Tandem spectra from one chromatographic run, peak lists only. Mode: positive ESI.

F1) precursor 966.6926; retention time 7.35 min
Mass	abundance
89.056	135
131.065	54
133.082	517
175.094	63
177.108	441
183.207	91
221.134	111
227.234	75
265.162	63
271.261	163
315.287	139
949.672	116
950.671	117
966.693	999

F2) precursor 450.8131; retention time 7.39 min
Mass	abundance
89.054	427
102.063	151
117.086	120
133.081	999
134.086	133
149.058	270
166.085	133
177.108	614
221.135	306
241.214	193
333.186	189
375.197	129
377.211	155
437.230	133

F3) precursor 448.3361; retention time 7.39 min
Mass	abundance
89.055	328
102.063	94
133.082	999
134.086	204
144.074	130
149.055	237
177.109	676
178.114	92
221.137	126
283.165	93
289.156	140
333.183	123
375.200	88
445.343	100

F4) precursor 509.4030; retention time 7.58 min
Mass	abundance
89.055	200
104.103	725
105.028	191
124.992	215
133.082	471
143.102	126
149.056	999
163.070	311
177.109	240
184.069	500
211.089	132
250.991	121
283.171	137
507.305	170

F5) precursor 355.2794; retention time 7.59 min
Mass	abundance
105.029	57
120.086	59
149.059	85
185.131	72
205.033	56
245.195	54
261.074	65
305.232	74
321.207	213
339.215	306
341.258	60
344.407	53
353.264	89
355.277	999

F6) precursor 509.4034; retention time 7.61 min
Mass	abundance
89.055	348
104.103	999
111.111	230
124.997	206
133.082	542
147.113	122
149.055	412
149.076	155
163.074	143
184.071	391
185.074	131
250.117	119
327.199	170
507.325	191

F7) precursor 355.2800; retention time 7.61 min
Mass	abundance
97.060	55
109.097	44
110.973	49
197.108	46
208.085	52
263.065	39
271.104	50
301.200	62
305.245	41
321.211	112
339.220	245
339.310	50
353.260	39
355.278	999

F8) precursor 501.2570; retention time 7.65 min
Mass	abundance
215.041	207
233.052	53
315.058	38
327.129	54
343.126	77
345.140	58
371.121	163
389.132	52
399.188	156
401.206	80
427.185	107
445.194	316
446.197	79
501.257	999

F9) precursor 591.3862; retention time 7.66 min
Mass	abundance
251.085	26
289.273	59
412.331	32
547.354	35
589.328	43
589.393	565
591.386	999

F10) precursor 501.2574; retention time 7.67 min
Mass	abundance
215.041	247
216.046	33
233.051	33
327.132	41
343.125	103
345.140	54
371.121	201
389.132	71
399.187	122
401.204	94
427.182	117
445.193	320
446.198	60
501.257	999

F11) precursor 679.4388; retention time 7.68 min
Mass	abundance
133.082	31
184.068	34
337.102	160
338.106	49
355.283	42
365.134	588
366.138	149
677.478	242
679.440	999

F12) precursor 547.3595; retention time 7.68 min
Mass	abundance
133.081	52
147.111	30
175.127	41
261.107	117
329.212	48
337.102	239
338.103	50
447.284	44
487.364	58
488.368	31
503.321	41
529.373	34
545.369	581
547.358	999

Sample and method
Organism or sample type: Homo sapiens
Instrument: maXis
Study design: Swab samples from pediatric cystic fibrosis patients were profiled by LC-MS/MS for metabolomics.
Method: maXis LC-MS/MS
Clinical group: pediatric cystic fibrosis
Dataset: Pediatric CF samples
Repository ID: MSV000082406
